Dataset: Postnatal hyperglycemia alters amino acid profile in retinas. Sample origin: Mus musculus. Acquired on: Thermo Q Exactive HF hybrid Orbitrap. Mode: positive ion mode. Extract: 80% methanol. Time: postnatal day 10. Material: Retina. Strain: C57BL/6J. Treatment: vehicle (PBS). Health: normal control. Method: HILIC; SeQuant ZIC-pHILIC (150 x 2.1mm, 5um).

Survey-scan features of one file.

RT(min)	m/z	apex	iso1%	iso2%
3.29	263.1387	4.2e4	-	-
3.29	160.1332	4.1e4	-	-
3.29	290.0085	4.1e4	-	-
3.29	98.0606	3.9e4	-	-
3.32	332.2428	4.6e5	-	-
3.32	216.1341	1.1e5	-	-
3.32	261.1207	8.4e4	-	-
3.32	286.2010	6.4e4	-	-
3.32	364.1961	6.2e4	-	-
3.32	472.1790	5.0e4	-	-
3.32	302.1595	4.7e4	-	-
3.35	173.0744	3.6e5	-	-
3.35	307.1148	2.2e5	14	-
3.35	330.2271	1.5e5	-	-
3.35	150.0550	4.7e4	-	-
3.38	212.1490	2.0e5	-	-
3.38	250.0507	1.2e5	-	-
3.38	215.9782	6.4e4	-	-
3.38	296.1350	6.4e4	-	-
3.38	154.0862	6.0e4	-	-
3.38	233.0047	3.8e4	-	-
3.40	157.1699	1.1e5	-	-
3.40	132.1020	8.9e4	-	-
3.40	212.0387	4.3e4	-	-
3.42	279.1372	5.5e4	-	-
3.44	152.1281	1.1e5	-	-
3.44	135.1017	7.1e4	-	-
3.44	224.0407	6.9e4	-	-
3.46	142.0864	1.5e5	19	-
3.46	215.0700	1.3e5	19	-
3.46	165.0481	1.1e5	-	-
3.46	276.1074	6.5e4	-	-
3.46	105.0744	4.2e4	-	-
3.46	236.0727	4.0e4	-	-
3.46	235.1074	3.8e4	-	-
3.49	156.1020	1.9e5	-	-
3.49	184.1443	1.0e5	-	-
3.49	134.0714	7.1e4	-	-
3.49	74.0608	6.7e4	-	-
3.49	298.3465	5.4e4	-	-
3.49	328.1515	5.4e4	-	-
3.49	231.0432	4.9e4	-	-
3.51	103.0871	2.8e5	7	-
3.51	125.0711	1.8e5	-	-
3.51	227.1751	1.1e5	-	-
3.51	195.0585	1.1e5	-	-
3.51	105.0428	9.5e4	-	-
3.51	267.1448	7.0e4	-	-
3.51	97.0766	7.0e4	-	-
3.51	129.0660	5.7e4	-	-
3.51	256.0586	5.0e4	-	-
3.53	174.1125	2.5e5	7	-
3.53	152.0165	1.8e5	-	-
3.53	152.0706	1.2e5	-	-
3.53	190.0530	1.2e5	-	-
3.53	143.0866	4.8e4	-	-
3.55	176.0706	4.0e4	-	-
3.57	145.0318	6.4e4	-	-
3.60	222.0523	1.0e5	-	-
3.66	163.0616	2.4e5	-	-
3.66	236.0915	2.3e5	12	-
3.66	164.0540	1.6e5	-	-
3.66	218.0956	1.1e5	-	-
3.66	144.9275	5.0e4	-	-
3.66	162.0207	4.1e4	-	-
3.68	154.0974	1.8e5	6	-
3.68	168.9459	1.0e5	-	-
3.68	73.0767	5.3e4	-	-
3.68	234.9175	5.1e4	-	-
3.68	84.0563	3.9e4	-	-
3.71	159.0586	6.0e4	-	-
3.71	270.9416	3.8e4	-	-
3.75	146.0811	2.2e5	5	-
3.75	176.0851	1.6e5	6	-
3.75	170.0924	4.4e4	-	-
3.77	221.1696	3.8e4	-	-
3.82	110.0605	5.5e4	-	-
3.84	120.0559	1.9e5	-	-
3.86	147.0585	3.8e4	-	-
3.91	151.0965	4.4e5	5	-
3.93	166.0654	3.3e5	-	-
3.93	151.0324	2.7e5	5	4
3.93	168.1230	2.2e5	6	-
3.95	105.0485	5.4e4	-	-
3.95	206.1384	4.9e4	-	-
3.98	133.0972	1.4e5	-	-
4.00	175.1076	1.4e5	7	-
4.00	144.9503	4.3e4	-	-
4.02	330.9483	5.3e4	-	-
4.02	132.9647	4.5e4	-	-
4.05	233.9146	3.0e5	-	-
4.05	235.9127	2.5e5	5	21
4.05	180.1017	4.3e4	-	-
4.05	103.9557	4.1e4	-	-
4.07	298.1905	6.0e4	-	-
4.07	224.1490	5.7e4	-	-
4.07	134.0812	5.5e4	-	-
4.07	145.0133	4.7e4	-	-
4.07	162.0960	3.7e4	-	-
4.10	86.0607	2.7e5	3	-
